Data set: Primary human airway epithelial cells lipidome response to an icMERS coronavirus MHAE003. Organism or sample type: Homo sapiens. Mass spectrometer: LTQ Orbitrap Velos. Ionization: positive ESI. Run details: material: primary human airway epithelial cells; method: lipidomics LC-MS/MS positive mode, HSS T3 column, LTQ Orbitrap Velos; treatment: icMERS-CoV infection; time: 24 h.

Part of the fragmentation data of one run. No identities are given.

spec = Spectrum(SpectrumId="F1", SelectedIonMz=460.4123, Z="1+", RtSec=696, x=[348.4280, 349.1854, 402.4962, 403.3933, 404.3774, 442.5014, 443.4892], I=[100.0, 8.2, 2.1, 2.1, 4.3, 4.6, 2.1])

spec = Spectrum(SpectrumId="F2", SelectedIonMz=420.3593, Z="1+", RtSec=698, x=[88.1127, 281.3144, 307.3543, 308.3550, 333.3553, 357.3905, 360.3739, 364.2957, 375.3695, 376.3761, 385.4685, 388.3489, 402.3947, 403.3313], I=[56.7, 100.0, 14.7, 30.4, 17.3, 10.4, 6.2, 16.6, 10.9, 7.9, 5.6, 8.9, 48.2, 18.2])

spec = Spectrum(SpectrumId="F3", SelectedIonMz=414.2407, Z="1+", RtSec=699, x=[233.1999, 309.3441, 339.4106, 353.4186, 354.3780, 356.4323, 357.3140, 358.3417, 368.4163, 369.3352, 370.2889, 379.4638, 395.4723, 396.4432], I=[3.5, 3.1, 3.9, 6.9, 5.4, 5.7, 3.5, 3.0, 6.4, 100.0, 3.5, 5.2, 14.5, 25.5])

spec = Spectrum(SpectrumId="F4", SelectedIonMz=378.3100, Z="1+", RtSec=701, x=[266.3071, 266.9403, 360.4410], I=[100.0, 11.2, 8.1])

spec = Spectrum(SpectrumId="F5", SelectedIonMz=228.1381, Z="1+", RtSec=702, x=[114.1538, 128.1325, 137.1584, 151.1965, 156.1920, 157.0901, 170.1715, 172.1713, 180.2271, 182.1778, 183.1645, 193.1642, 199.2019, 211.2617], I=[5.6, 14.1, 5.8, 4.2, 15.2, 10.8, 43.7, 8.6, 8.7, 25.5, 27.1, 48.7, 14.2, 100.0])

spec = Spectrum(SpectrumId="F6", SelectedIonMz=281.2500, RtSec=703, x=[123.1288, 127.1274, 137.0748, 147.0957, 151.1765, 153.1097, 163.1501, 165.2094, 167.1952, 195.2383, 207.2226, 221.2559, 223.2529, 225.2438], I=[99.1, 31.2, 39.2, 40.2, 38.4, 36.7, 32.8, 50.9, 36.5, 40.7, 74.4, 71.9, 100.0, 62.2])

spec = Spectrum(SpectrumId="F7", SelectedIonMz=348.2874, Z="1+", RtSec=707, x=[140.0954, 177.0774, 209.2614, 220.2659, 227.2859, 263.3322, 264.2521, 270.9312, 288.3466, 292.2902, 306.3232, 314.2353, 330.3875, 331.4099], I=[21.1, 3.3, 10.0, 2.9, 5.0, 4.4, 7.3, 3.4, 5.8, 7.2, 3.0, 3.5, 100.0, 21.9])

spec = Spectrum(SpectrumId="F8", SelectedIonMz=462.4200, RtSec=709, x=[323.3917, 349.4323, 350.3904], I=[3.1, 100.0, 14.0])

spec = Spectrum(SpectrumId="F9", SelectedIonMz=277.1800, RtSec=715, x=[93.0700, 95.0856, 109.1012, 113.0597, 135.0805, 137.0960, 149.0597, 149.0962, 155.1066, 189.1273, 221.1171, 259.1692, 259.2055, 277.1765], I=[3.6, 11.4, 9.7, 4.3, 3.7, 19.6, 55.1, 6.3, 81.4, 4.3, 8.3, 13.4, 4.1, 100.0])

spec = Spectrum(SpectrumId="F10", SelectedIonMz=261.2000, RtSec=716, x=[135.1434, 139.0442, 149.1701, 161.1999, 165.0913, 173.2250, 187.1731, 189.1907, 191.2374, 205.1974, 215.2187, 217.2627, 219.2345, 233.2294], I=[13.0, 26.8, 60.8, 3.9, 3.6, 5.7, 27.6, 6.9, 25.0, 34.2, 14.0, 16.4, 16.8, 100.0])

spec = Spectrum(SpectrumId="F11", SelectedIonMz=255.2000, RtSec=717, x=[109.1080, 123.1292, 125.1361, 127.1470, 137.1001, 139.1363, 151.1892, 153.1932, 167.2176, 181.2011, 195.2085, 201.1954, 209.2327, 237.2989], I=[6.1, 5.8, 2.9, 3.1, 8.2, 4.7, 19.2, 6.9, 6.1, 5.9, 39.6, 3.5, 11.4, 100.0])

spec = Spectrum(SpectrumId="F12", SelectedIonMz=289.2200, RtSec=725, x=[149.0622, 167.1482, 171.1380, 201.1771, 215.1770, 219.1899, 227.2070, 231.2863, 233.1806, 243.2986, 247.2332, 261.2600, 271.2806, 272.0912], I=[9.2, 11.3, 3.2, 2.6, 5.6, 4.0, 14.8, 10.1, 6.2, 8.0, 2.4, 3.0, 100.0, 3.0])

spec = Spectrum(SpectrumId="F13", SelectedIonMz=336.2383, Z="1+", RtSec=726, x=[123.1357, 149.1254, 195.1799, 215.2299, 223.2406, 263.3279, 279.2382, 291.2415, 292.2360, 295.3316, 301.3139, 309.2730, 319.3051, 320.1840], I=[3.4, 8.2, 3.1, 6.6, 3.8, 4.1, 6.9, 9.1, 26.2, 3.5, 8.0, 4.8, 100.0, 5.0])

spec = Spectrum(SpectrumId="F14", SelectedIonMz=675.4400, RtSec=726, x=[95.0492, 95.0857, 99.0438, 109.1014, 111.0440, 133.0860, 137.0603, 140.1433, 155.0701, 177.1118, 227.2003, 536.3558, 603.4101, 647.5364], I=[3.1, 4.2, 2.9, 3.6, 3.4, 23.3, 2.8, 8.0, 3.6, 5.7, 100.0, 2.6, 3.6, 2.7])

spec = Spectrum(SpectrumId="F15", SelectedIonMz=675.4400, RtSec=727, x=[227.2870, 536.6116, 562.5786, 563.5486, 603.4423, 617.6176, 623.1492, 645.2067, 647.7770, 657.8625, 658.6584, 667.1206], I=[13.1, 3.3, 4.8, 5.8, 2.7, 2.1, 2.2, 2.7, 2.9, 8.0, 39.2, 100.0])

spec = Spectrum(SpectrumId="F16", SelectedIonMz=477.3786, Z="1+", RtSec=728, x=[211.2107, 365.4323, 366.3352, 374.4366, 375.4300, 390.4683, 405.4546, 417.5116, 419.4305, 431.5221, 432.5140, 442.5132, 459.5338, 460.4263], I=[3.2, 100.0, 5.5, 2.5, 3.2, 4.0, 3.8, 2.7, 3.8, 2.5, 4.9, 3.4, 13.2, 8.9])

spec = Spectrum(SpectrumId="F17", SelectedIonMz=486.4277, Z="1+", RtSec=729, x=[140.1553, 300.6991, 347.4113, 348.4080, 374.4606, 375.4547, 405.4381, 423.4164, 431.3741, 441.5417, 450.8767, 468.4904, 469.4356, 477.6672], I=[12.7, 6.2, 25.3, 4.5, 100.0, 5.8, 5.4, 18.4, 6.1, 24.3, 4.8, 19.6, 16.5, 4.3])

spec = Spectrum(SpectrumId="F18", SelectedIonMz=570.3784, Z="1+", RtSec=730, x=[392.4524, 458.5620, 465.5520, 485.4055, 489.6714, 506.9059, 507.5587, 510.5944, 512.5988, 525.5652, 535.5596, 552.5673, 553.5654, 562.2368], I=[100.0, 23.3, 19.3, 16.2, 18.9, 15.8, 47.3, 23.0, 46.5, 41.1, 21.5, 66.0, 82.6, 15.3])

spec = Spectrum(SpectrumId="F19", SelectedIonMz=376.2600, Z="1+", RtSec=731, x=[100.1253, 230.9881, 273.2577, 292.3381, 293.3204, 302.3566, 315.3461, 316.3520, 318.3933, 334.0746, 340.3023, 341.4107, 358.4254, 359.3763], I=[44.7, 63.4, 7.9, 5.4, 34.3, 18.5, 28.2, 28.4, 7.5, 6.4, 11.5, 5.8, 100.0, 25.3])

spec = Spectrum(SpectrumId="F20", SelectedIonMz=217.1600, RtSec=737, x=[74.0957, 96.0443, 135.0645, 135.8541, 143.0622, 157.1881, 158.1208, 161.2000, 162.0241, 171.2225, 172.1749, 175.0673, 176.0422, 200.0648], I=[3.6, 2.8, 100.0, 11.2, 8.6, 19.7, 7.3, 73.3, 5.4, 15.2, 3.2, 26.5, 28.3, 13.5])

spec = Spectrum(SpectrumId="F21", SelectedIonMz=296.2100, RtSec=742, x=[138.1648, 196.1659, 197.2128, 213.2489, 222.1948, 223.1445, 224.1719, 240.3039, 254.2335, 261.3055, 278.3347, 279.2738], I=[2.1, 3.1, 3.2, 2.6, 13.4, 25.4, 2.3, 4.9, 6.0, 4.7, 60.4, 100.0])

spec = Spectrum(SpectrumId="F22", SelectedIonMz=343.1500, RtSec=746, x=[149.0598, 150.0632, 175.0160, 179.1438, 205.0861, 219.1012, 220.1049, 221.0809, 221.1071, 227.0468, 283.1097, 285.1836, 287.0681, 325.2149], I=[94.7, 24.2, 15.0, 8.1, 18.9, 41.8, 99.8, 74.4, 93.0, 16.4, 32.6, 9.9, 100.0, 16.7])

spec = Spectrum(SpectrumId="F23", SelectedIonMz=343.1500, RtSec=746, x=[149.1528, 205.2548, 219.2060, 220.2440, 221.1992, 223.2168, 243.2891, 283.1976, 285.3344, 287.1487, 298.3477, 299.3694, 307.3682, 325.3754], I=[70.7, 18.3, 26.2, 53.8, 77.9, 8.5, 9.0, 25.4, 15.0, 83.1, 13.8, 8.7, 9.4, 100.0])

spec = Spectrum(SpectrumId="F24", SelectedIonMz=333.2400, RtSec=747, x=[149.1002, 205.2084, 211.1496, 245.1739, 255.2081, 263.3157, 265.3116, 273.2745, 277.2856, 287.2890, 291.3474, 297.2983, 315.2910, 316.2516], I=[4.1, 5.9, 8.2, 7.2, 8.3, 6.9, 3.6, 32.8, 6.6, 6.9, 4.2, 6.6, 100.0, 5.6])

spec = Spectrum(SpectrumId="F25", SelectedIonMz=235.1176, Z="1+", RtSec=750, x=[161.2118, 163.1843, 167.1812, 179.1950, 179.8332], I=[4.4, 3.2, 11.5, 100.0, 11.7])

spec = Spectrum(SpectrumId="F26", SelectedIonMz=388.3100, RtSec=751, x=[163.1006, 300.3384, 325.3607, 331.3925, 332.2811, 343.1606, 355.3698, 370.4288, 371.4052, 372.0476, 373.3871], I=[4.4, 3.8, 11.8, 2.0, 3.6, 14.2, 8.5, 8.5, 100.0, 5.6, 4.5])

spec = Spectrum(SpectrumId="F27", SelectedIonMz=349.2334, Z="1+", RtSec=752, x=[136.0761, 218.2126, 256.2724, 305.3493, 333.3529, 334.0281], I=[20.7, 3.4, 5.7, 3.0, 100.0, 7.9])

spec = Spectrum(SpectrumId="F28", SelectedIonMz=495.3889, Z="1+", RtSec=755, x=[341.3331, 362.4340, 366.3546, 375.4279, 382.4288, 383.3733, 392.4298, 430.8936, 437.4232, 439.3682, 448.5065, 477.5031, 478.5296, 486.9572], I=[8.0, 21.8, 6.7, 7.5, 9.1, 100.0, 17.6, 12.1, 12.4, 4.8, 28.9, 20.1, 42.5, 73.2])

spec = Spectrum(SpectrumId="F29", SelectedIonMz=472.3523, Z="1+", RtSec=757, x=[387.3327, 391.3709, 409.4229, 412.4021, 413.4259, 414.4174, 416.4176, 426.5090, 427.4041, 428.4241, 437.4688, 454.3893, 455.3852, 463.5137], I=[12.2, 27.4, 74.4, 15.0, 11.8, 14.8, 18.8, 14.3, 100.0, 11.7, 23.8, 90.6, 86.1, 97.6])

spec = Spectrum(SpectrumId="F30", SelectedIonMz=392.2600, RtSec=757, x=[207.1124, 224.1396, 290.1831, 306.1813, 307.1844, 308.1973, 344.2842, 364.2818, 374.2434], I=[8.2, 3.8, 6.8, 11.2, 34.8, 100.0, 2.1, 2.2, 40.0])

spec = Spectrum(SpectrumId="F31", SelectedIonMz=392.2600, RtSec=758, x=[289.2590, 290.2545, 306.2720, 307.2756, 308.2883, 374.3476, 375.2902], I=[4.1, 5.9, 4.2, 14.4, 22.6, 100.0, 3.4])

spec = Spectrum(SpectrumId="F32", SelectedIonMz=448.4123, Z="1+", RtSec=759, x=[140.1465, 140.9360, 309.3487, 335.3802, 336.3817, 346.3913, 364.3425, 385.4008, 388.3678, 390.3689, 403.4459, 430.4218, 431.4008, 432.2443], I=[45.4, 3.5, 45.4, 3.7, 100.0, 4.9, 12.9, 8.9, 3.4, 29.1, 7.3, 30.2, 16.2, 7.0])

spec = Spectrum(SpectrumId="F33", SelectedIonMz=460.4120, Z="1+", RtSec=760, x=[140.1522, 321.4009, 348.4260, 349.3466, 404.3732, 442.5191], I=[7.7, 29.9, 100.0, 6.0, 10.3, 3.4])

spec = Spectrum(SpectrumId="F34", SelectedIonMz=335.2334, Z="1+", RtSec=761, x=[119.1446, 195.2227, 213.2477, 217.2284, 219.2256, 223.2230, 265.2834, 289.3568, 299.3276, 303.3509, 317.3611], I=[4.4, 2.1, 2.5, 4.9, 2.4, 7.3, 59.6, 2.9, 4.6, 87.6, 100.0])

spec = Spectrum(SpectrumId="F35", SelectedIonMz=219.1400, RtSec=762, x=[97.1264, 133.1131, 136.1660, 149.0862, 159.1778, 161.1991, 163.1721, 163.9406, 173.2191, 177.1564, 178.0903, 191.1871, 201.2070, 202.2366], I=[5.2, 3.1, 9.5, 53.5, 14.8, 20.0, 37.6, 3.2, 9.8, 63.6, 7.2, 25.5, 100.0, 7.1])

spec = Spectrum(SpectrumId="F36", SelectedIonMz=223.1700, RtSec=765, x=[109.1412, 113.1510, 137.1178, 139.1814, 140.0903, 151.1592, 153.1268, 165.2108, 166.1950, 179.1311, 181.1982, 205.2505, 206.0849, 207.1775], I=[5.2, 3.7, 4.7, 25.9, 4.7, 4.8, 25.2, 25.5, 11.3, 5.5, 9.6, 100.0, 5.4, 19.2])

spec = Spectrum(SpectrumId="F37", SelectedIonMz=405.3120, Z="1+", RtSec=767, x=[155.1522, 169.1751, 170.1905, 247.2075, 332.3342, 345.2945, 348.3635, 349.2033, 359.3393, 360.3615, 369.4400, 373.3384, 387.4085, 388.3527], I=[4.3, 32.0, 100.0, 3.6, 46.4, 4.2, 4.7, 20.3, 4.7, 3.6, 3.8, 4.1, 42.9, 5.7])

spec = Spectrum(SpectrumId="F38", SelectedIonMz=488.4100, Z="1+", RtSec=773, x=[140.1433, 141.1468, 222.1459, 300.2776, 334.2711, 348.2888, 349.2699, 374.3048, 375.2805, 375.3208, 376.2720, 460.4120, 488.4051], I=[16.5, 0.9, 1.3, 1.2, 2.4, 1.0, 0.6, 0.6, 1.2, 0.5, 8.0, 1.0, 100.0])

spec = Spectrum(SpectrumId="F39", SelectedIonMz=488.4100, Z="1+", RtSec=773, x=[376.4595, 425.3643, 443.4332, 470.5529, 471.4525], I=[100.0, 4.0, 3.9, 6.8, 3.0])

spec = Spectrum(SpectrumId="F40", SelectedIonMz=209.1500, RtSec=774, x=[95.1332, 111.1213, 121.1583, 135.0659, 139.0963, 148.1940, 149.1641, 151.1365, 152.1255, 167.1198, 173.2121, 181.1847, 191.2265, 192.1557], I=[3.9, 6.6, 4.7, 10.3, 11.2, 4.2, 27.0, 10.6, 14.7, 8.1, 10.7, 4.6, 100.0, 6.7])

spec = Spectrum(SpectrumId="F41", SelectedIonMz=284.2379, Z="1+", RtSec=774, x=[125.1620, 130.1062, 182.0904, 186.1711, 195.1702, 202.2603, 242.2336, 249.2860, 261.0063, 269.2573], I=[25.3, 17.9, 28.9, 100.0, 15.3, 14.2, 62.1, 32.8, 23.1, 15.4])

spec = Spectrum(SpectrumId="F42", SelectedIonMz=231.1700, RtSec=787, x=[107.0492, 109.1013, 133.0648, 135.0805, 147.0804, 149.0961, 161.0960, 173.0961, 175.1117, 175.1476, 189.1273, 202.1314, 203.1065, 203.1430], I=[5.1, 24.1, 15.5, 44.4, 30.4, 16.0, 44.8, 6.9, 100.0, 8.3, 64.8, 6.3, 6.7, 18.2])

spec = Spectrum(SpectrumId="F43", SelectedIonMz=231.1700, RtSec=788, x=[135.0962, 147.1187, 161.1980, 173.1775, 174.9587, 175.8375, 189.2153, 213.2544], I=[27.0, 7.6, 24.5, 2.5, 100.0, 8.3, 23.6, 10.1])

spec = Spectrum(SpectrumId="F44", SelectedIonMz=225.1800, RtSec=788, x=[83.1136, 109.1318, 113.1375, 123.1515, 127.1008, 137.1491, 139.1401, 151.1735, 155.1319, 169.1613, 182.2280, 183.2117, 207.2628, 208.2407], I=[5.2, 19.1, 3.2, 39.6, 18.6, 14.2, 3.2, 27.3, 6.2, 15.9, 5.2, 5.9, 100.0, 8.8])

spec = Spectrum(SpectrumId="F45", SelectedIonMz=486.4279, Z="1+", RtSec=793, x=[140.1797, 300.7159, 347.3907, 348.3948, 373.4406, 374.4096, 375.2833, 423.4890, 428.3952, 441.3965, 451.4112, 468.4852, 469.4888, 477.4251], I=[10.9, 7.4, 22.9, 4.6, 8.0, 100.0, 7.8, 13.5, 4.8, 14.0, 4.9, 14.9, 9.6, 6.5])

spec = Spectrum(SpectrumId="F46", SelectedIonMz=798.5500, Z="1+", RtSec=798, x=[90.0630, 121.0648, 131.0702, 133.0858, 134.0892, 147.0803, 165.0908, 177.1118, 233.1897, 234.1929, 235.1963, 277.2161, 278.2193, 279.2222], I=[11.5, 18.3, 10.7, 100.0, 26.0, 16.4, 16.3, 21.5, 36.5, 29.4, 10.6, 44.3, 42.3, 16.4])

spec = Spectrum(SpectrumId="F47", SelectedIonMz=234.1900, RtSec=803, x=[136.1270, 178.1464, 179.1747, 189.1730, 217.7498], I=[12.0, 100.0, 6.1, 2.0, 4.6])

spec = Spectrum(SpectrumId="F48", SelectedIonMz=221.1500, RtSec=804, x=[121.0648, 123.0442, 135.0805, 149.0961, 151.0754, 161.0961, 163.1117, 165.0546, 165.0910, 175.1119, 177.1274, 179.1066, 203.1430, 221.1534], I=[2.0, 1.4, 2.3, 32.6, 37.5, 2.9, 2.3, 4.9, 3.1, 1.1, 10.6, 5.1, 2.3, 100.0])

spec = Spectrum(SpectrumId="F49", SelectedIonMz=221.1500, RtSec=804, x=[109.1034, 123.1280, 137.1720, 138.1043, 149.1077, 149.9316, 151.1211, 151.8183, 161.1391, 163.1979, 165.1727, 177.1777, 193.2159, 203.2060], I=[3.7, 5.4, 6.4, 2.0, 100.0, 5.6, 69.7, 3.8, 7.4, 14.1, 46.4, 46.3, 6.4, 51.9])

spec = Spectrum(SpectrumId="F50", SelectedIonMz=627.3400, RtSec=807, x=[472.5785, 473.6675, 474.6564, 487.5641, 488.5302, 527.1498, 553.6478, 554.8014, 567.5895, 569.6100, 582.6599, 609.4418, 610.3688, 618.8669], I=[100.0, 42.1, 46.4, 56.5, 79.0, 57.5, 35.3, 42.8, 62.4, 30.2, 25.2, 77.1, 37.1, 34.5])

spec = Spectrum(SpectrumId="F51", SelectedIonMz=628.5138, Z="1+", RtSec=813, x=[140.1087, 377.4039, 474.5692, 475.5570, 489.5450, 490.5611, 515.6052, 516.5825, 517.5584, 518.4332, 569.4905, 611.6506], I=[4.6, 2.8, 6.5, 2.9, 12.5, 42.3, 5.3, 64.7, 100.0, 2.8, 8.0, 2.3])

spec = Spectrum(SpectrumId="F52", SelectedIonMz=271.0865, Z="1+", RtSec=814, x=[95.0666, 111.1397, 113.1266, 156.1786, 166.9788, 169.1036, 195.1823, 216.0756, 217.2177, 225.2043, 225.8534, 227.2223, 236.2531, 240.8317], I=[7.7, 6.2, 7.2, 7.6, 8.1, 25.0, 7.6, 9.7, 19.4, 100.0, 12.3, 21.5, 20.9, 9.1])

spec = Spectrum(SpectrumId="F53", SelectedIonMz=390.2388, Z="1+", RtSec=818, x=[223.1640, 306.3421, 307.3173, 362.4100, 372.4208], I=[3.6, 100.0, 18.5, 5.2, 3.7])

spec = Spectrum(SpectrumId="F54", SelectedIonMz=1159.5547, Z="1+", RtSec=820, x=[339.0236, 520.5919, 591.7172, 660.9574, 802.8134, 834.6882, 855.3981, 876.0326, 899.6926, 961.8503, 1015.5579, 1057.7565, 1101.7856, 1141.9849], I=[34.3, 54.1, 92.9, 34.2, 34.0, 38.6, 100.0, 69.2, 40.4, 39.0, 51.4, 38.5, 86.2, 95.2])

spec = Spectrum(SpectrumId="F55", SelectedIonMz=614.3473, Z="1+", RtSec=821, x=[140.1434, 141.1466, 273.0860, 274.0901, 329.1122, 330.1159, 362.2311, 388.2457, 474.3522, 483.3543, 484.3558, 501.3660, 502.3701, 599.4750], I=[100.0, 10.7, 30.6, 5.5, 30.3, 6.6, 8.6, 7.1, 8.6, 15.2, 6.2, 37.6, 17.7, 22.1])

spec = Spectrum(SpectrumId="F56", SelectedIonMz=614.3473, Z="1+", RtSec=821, x=[357.1412, 358.1816, 459.4735, 474.5256, 475.5816, 483.4783, 501.5150, 502.5360, 569.5951, 595.6318, 596.6570, 597.6854, 599.6622, 605.1901], I=[3.8, 2.8, 4.2, 10.4, 4.3, 3.7, 100.0, 38.9, 3.8, 20.8, 14.5, 6.5, 5.7, 6.9])

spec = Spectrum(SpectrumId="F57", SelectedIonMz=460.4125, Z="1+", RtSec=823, x=[140.1420, 321.3619, 347.4016, 348.3907, 349.2092, 397.4153, 403.4075, 404.3603, 415.4858, 416.4984, 442.5132, 443.4160], I=[9.3, 32.0, 7.5, 100.0, 5.4, 5.8, 4.6, 27.7, 8.0, 2.3, 7.3, 3.7])

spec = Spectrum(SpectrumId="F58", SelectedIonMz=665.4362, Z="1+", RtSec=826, x=[277.3329, 535.6143, 536.5253, 563.5953, 581.6266, 647.6583, 648.6207, 649.2996], I=[2.1, 2.9, 2.5, 55.2, 5.3, 100.0, 83.5, 3.8])

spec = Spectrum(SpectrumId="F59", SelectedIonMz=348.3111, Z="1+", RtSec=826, x=[149.1870, 169.1555, 226.2858, 247.2447, 275.3061, 285.2773, 288.2577, 290.3447, 303.2230, 304.2852, 306.3727, 316.3548, 330.3369, 331.4082], I=[3.0, 3.8, 3.2, 8.1, 5.1, 4.4, 3.8, 12.7, 100.0, 2.9, 3.1, 2.9, 41.4, 10.8])

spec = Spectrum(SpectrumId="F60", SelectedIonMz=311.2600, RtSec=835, x=[123.1485, 151.1936, 153.1499, 155.1178, 195.1874, 197.1828, 209.2179, 237.2810, 251.2682, 255.2280, 265.3311, 269.2844, 275.3126, 293.3326], I=[9.1, 3.2, 2.9, 2.6, 3.2, 3.3, 2.3, 5.6, 2.6, 3.8, 6.2, 2.5, 18.0, 100.0])

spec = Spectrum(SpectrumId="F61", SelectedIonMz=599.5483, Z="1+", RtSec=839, x=[140.1724, 348.4192, 488.3871, 489.2096, 543.2795, 581.8012], I=[64.5, 100.0, 45.6, 10.2, 6.6, 7.6])

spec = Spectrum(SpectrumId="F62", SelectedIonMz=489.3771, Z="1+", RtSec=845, x=[223.2844, 335.3857, 376.3615, 377.3986, 378.3884, 417.4460, 431.2674, 433.3445, 471.4384, 472.4029, 474.4738], I=[4.0, 18.9, 5.4, 100.0, 7.6, 4.8, 4.1, 8.8, 28.8, 4.0, 8.8])

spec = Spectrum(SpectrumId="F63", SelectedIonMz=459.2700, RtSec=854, x=[347.1405, 403.2031, 459.2652], I=[12.4, 100.0, 18.8])

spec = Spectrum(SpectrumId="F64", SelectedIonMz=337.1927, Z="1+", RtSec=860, x=[109.1399, 165.1823, 205.2003, 215.2259, 225.1955, 253.2829, 263.2690, 277.3001, 281.2357, 291.3066, 309.2480, 309.8873, 319.3686, 320.1680], I=[4.5, 4.3, 4.8, 4.2, 7.0, 4.8, 5.5, 8.1, 82.8, 14.6, 56.4, 5.6, 100.0, 5.1])

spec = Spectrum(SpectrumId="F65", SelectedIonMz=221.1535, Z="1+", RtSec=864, x=[109.1316, 123.1578, 124.0249, 133.1463, 165.2133, 179.2010, 203.2318, 203.9013], I=[2.5, 15.2, 3.9, 10.0, 33.6, 14.6, 100.0, 17.6])

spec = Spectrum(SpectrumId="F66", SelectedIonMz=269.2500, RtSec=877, x=[95.1310, 123.1386, 127.1409, 149.1493, 165.2108, 177.1795, 191.1876, 193.2318, 207.2420, 209.2457, 213.2333, 233.2804, 234.1232, 251.3022], I=[6.1, 28.6, 38.8, 5.7, 6.8, 9.5, 10.0, 6.0, 4.5, 3.9, 8.3, 100.0, 4.8, 55.7])

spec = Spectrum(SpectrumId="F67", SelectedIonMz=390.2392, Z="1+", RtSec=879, x=[223.1931, 306.3157, 307.2824, 362.3510, 372.3903], I=[2.7, 100.0, 20.8, 6.4, 3.6])

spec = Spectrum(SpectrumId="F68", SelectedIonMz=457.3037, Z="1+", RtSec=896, x=[123.1140, 288.3466, 393.3604, 399.4647, 400.6959, 401.4361, 411.5042, 412.4239, 425.3105, 438.5378, 439.4837, 440.5009, 448.4301, 449.1871], I=[2.9, 3.9, 3.5, 100.0, 5.4, 6.1, 4.6, 4.1, 4.4, 5.4, 23.0, 3.3, 11.8, 3.2])

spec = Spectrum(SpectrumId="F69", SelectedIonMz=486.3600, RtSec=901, x=[116.1026, 132.1652, 255.2588, 374.3978, 399.3305, 423.4154, 426.3531, 429.3359, 438.4962, 439.4617, 441.3927, 451.4980, 468.4482, 469.3886], I=[27.2, 5.5, 5.4, 25.2, 100.0, 14.8, 5.9, 5.6, 14.7, 7.4, 22.3, 8.2, 20.8, 17.1])

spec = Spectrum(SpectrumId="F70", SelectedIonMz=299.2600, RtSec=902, x=[101.0480, 125.1270, 149.1800, 177.2087, 199.1548, 225.2436, 239.1945, 241.2313, 243.3031, 253.3153, 257.3017, 281.3094, 282.3286], I=[3.0, 2.3, 10.0, 4.8, 100.0, 2.8, 6.6, 4.2, 7.9, 3.1, 2.5, 24.8, 54.9])

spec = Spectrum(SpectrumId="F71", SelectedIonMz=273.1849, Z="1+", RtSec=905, x=[217.2694, 255.2745, 256.1102], I=[11.6, 100.0, 7.2])

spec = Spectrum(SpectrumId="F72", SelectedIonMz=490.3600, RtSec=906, x=[104.1070, 121.0647, 133.0858, 134.0892, 146.9813, 165.0905, 166.0939, 223.1297, 285.2416, 335.2560, 336.2582, 377.2532, 378.2561, 431.2167], I=[71.0, 8.8, 14.4, 5.9, 13.9, 8.3, 5.6, 6.4, 13.8, 14.2, 7.7, 26.6, 30.5, 100.0])

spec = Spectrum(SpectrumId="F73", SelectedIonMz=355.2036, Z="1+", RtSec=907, x=[231.1983, 231.9213, 287.2490, 287.9301, 299.2507, 299.9666], I=[19.3, 2.2, 100.0, 9.9, 35.5, 5.1])

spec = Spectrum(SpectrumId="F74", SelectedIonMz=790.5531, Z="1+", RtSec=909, x=[227.2767, 359.3570, 605.7528, 677.7703, 773.7097], I=[26.6, 3.1, 44.7, 2.2, 100.0])

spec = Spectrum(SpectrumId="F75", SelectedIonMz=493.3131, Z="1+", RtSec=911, x=[364.4023, 365.3795, 375.2565, 380.3826, 415.2993, 419.4492, 433.4814, 435.4512, 436.4475, 437.3803, 448.4567, 474.5023, 475.4794, 476.4893], I=[100.0, 23.3, 33.1, 12.6, 15.5, 9.7, 14.2, 12.6, 6.2, 6.6, 10.8, 27.0, 76.3, 15.5])

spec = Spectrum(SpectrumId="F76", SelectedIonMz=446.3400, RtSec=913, x=[121.0642, 122.0679, 133.0857, 134.0890, 165.0908, 166.0944, 209.1171, 210.1208, 278.2205, 279.2220, 315.1811, 316.1838, 317.1856, 429.3112], I=[14.1, 10.6, 27.9, 12.0, 25.3, 16.3, 14.3, 8.1, 8.7, 8.8, 11.4, 56.5, 100.0, 25.0])

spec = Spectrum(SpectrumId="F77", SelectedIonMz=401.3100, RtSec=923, x=[140.1427, 143.0100, 149.0588, 199.0727, 200.0763, 201.0769, 231.0779, 232.0807, 287.1406, 288.1435, 300.1653, 301.1676, 356.2054, 383.3311], I=[16.3, 15.1, 14.5, 67.9, 52.8, 63.4, 47.2, 45.8, 49.2, 100.0, 15.2, 35.4, 54.3, 20.2])

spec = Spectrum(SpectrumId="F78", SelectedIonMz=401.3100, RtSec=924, x=[299.3288, 300.3154, 301.3020, 355.3674, 356.3769, 383.4353, 384.4141, 385.0674], I=[3.2, 6.6, 10.1, 4.0, 14.3, 13.5, 100.0, 6.1])

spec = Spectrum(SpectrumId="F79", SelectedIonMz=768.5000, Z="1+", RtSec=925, x=[103.0390, 104.0424, 105.0431, 121.0649, 133.0860, 147.0650, 147.0802, 165.0909, 233.1898, 234.1931, 277.2166, 278.2198, 279.2227], I=[100.0, 18.8, 5.2, 7.8, 3.0, 3.6, 5.1, 3.6, 12.5, 9.6, 6.0, 5.7, 2.9])

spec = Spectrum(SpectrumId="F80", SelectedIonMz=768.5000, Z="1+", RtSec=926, x=[191.1149, 233.2783, 235.1960, 236.2020, 278.3325, 279.2953, 280.3010, 321.3337, 322.3505, 323.3035, 638.6267, 639.6082, 750.6953, 751.7205], I=[7.7, 7.1, 24.0, 15.1, 18.1, 18.1, 7.7, 19.9, 15.4, 14.6, 12.2, 12.0, 64.3, 100.0])

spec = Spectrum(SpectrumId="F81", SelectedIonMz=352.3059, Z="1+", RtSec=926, x=[296.3063, 306.3690, 317.3604, 324.3628, 333.4098, 334.4162, 335.3977, 336.3553], I=[2.2, 2.3, 3.5, 3.1, 4.5, 42.0, 100.0, 3.0])

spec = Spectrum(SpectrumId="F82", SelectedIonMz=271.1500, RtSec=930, x=[93.0699, 121.0647, 133.0858, 147.0802, 165.0908, 177.1120, 183.1010, 209.1170, 215.1430, 271.1493], I=[6.6, 100.0, 20.1, 7.4, 44.8, 2.0, 2.2, 7.7, 2.4, 8.2])

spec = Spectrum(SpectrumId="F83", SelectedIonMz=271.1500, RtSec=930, x=[121.0651, 133.1391, 147.1800, 165.2049, 177.1847, 183.2030, 209.2299, 215.2460, 227.2559, 254.2686], I=[6.0, 24.9, 2.5, 100.0, 33.8, 12.8, 49.4, 4.3, 9.4, 2.3])

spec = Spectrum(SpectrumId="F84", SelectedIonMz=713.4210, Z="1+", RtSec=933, x=[159.1128, 216.2166, 217.0625, 242.2762, 298.3246, 298.9803, 416.4048, 459.4815, 499.5309, 538.5839, 581.5879, 695.6104, 696.4336, 704.4973], I=[4.5, 60.6, 4.6, 2.8, 55.1, 5.7, 11.7, 3.5, 100.0, 6.3, 45.5, 6.1, 3.5, 3.2])

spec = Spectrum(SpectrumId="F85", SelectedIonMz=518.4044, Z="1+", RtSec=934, x=[363.4076, 364.4066, 379.4488, 389.4439, 406.4927, 444.4904, 446.5382, 455.4021, 459.4472, 460.5425, 473.4950, 500.5024, 501.4904, 503.5734], I=[100.0, 47.4, 5.2, 27.3, 4.0, 12.2, 9.7, 4.2, 3.2, 2.5, 4.8, 14.4, 7.8, 8.9])

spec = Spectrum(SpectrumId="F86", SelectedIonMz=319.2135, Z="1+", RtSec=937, x=[121.0971, 135.1224, 137.1125, 149.1018, 151.1720, 179.1120, 197.2332, 198.0335, 245.3011, 259.3133, 263.1945, 263.8740, 273.3233, 302.1270], I=[2.3, 8.5, 22.4, 10.1, 8.1, 16.2, 100.0, 3.6, 2.7, 6.0, 35.8, 3.1, 7.8, 6.6])

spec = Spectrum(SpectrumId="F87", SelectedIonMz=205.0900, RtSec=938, x=[135.1415, 145.1307, 149.0286, 162.1143, 164.8630, 187.2159], I=[100.0, 14.1, 82.2, 3.4, 2.9, 44.1])

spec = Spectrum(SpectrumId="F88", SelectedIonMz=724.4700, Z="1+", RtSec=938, x=[103.0390, 104.0423, 105.0431, 121.0647, 133.0858, 147.0650, 147.0804, 165.0909, 166.0944, 233.1897, 234.1930, 235.1173, 277.2162, 278.2192], I=[100.0, 14.4, 2.6, 6.7, 4.3, 8.6, 4.5, 6.0, 2.5, 11.1, 8.8, 3.4, 14.0, 15.2])

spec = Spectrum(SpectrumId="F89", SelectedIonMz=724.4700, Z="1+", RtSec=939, x=[191.1759, 235.2665, 236.2428, 279.3053, 280.3101, 321.3906, 322.3748, 323.3386, 324.3207, 593.5334, 594.5403, 595.5650, 706.6176, 707.6741], I=[6.4, 30.9, 14.1, 16.2, 7.0, 13.2, 15.5, 8.8, 5.2, 7.4, 21.7, 6.3, 100.0, 31.2])

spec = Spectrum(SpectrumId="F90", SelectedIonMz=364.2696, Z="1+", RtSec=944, x=[263.2165, 319.3388], I=[12.8, 100.0])

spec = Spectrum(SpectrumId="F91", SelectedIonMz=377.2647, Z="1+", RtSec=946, x=[109.1463, 149.1207, 165.2067, 207.2491, 255.2986, 263.2683, 295.1890, 319.3117, 335.3559, 341.3735, 345.3658, 346.1348, 349.4254, 359.4238], I=[4.0, 3.3, 2.4, 2.5, 5.8, 2.4, 7.8, 9.7, 4.0, 10.2, 64.5, 5.4, 3.0, 100.0])
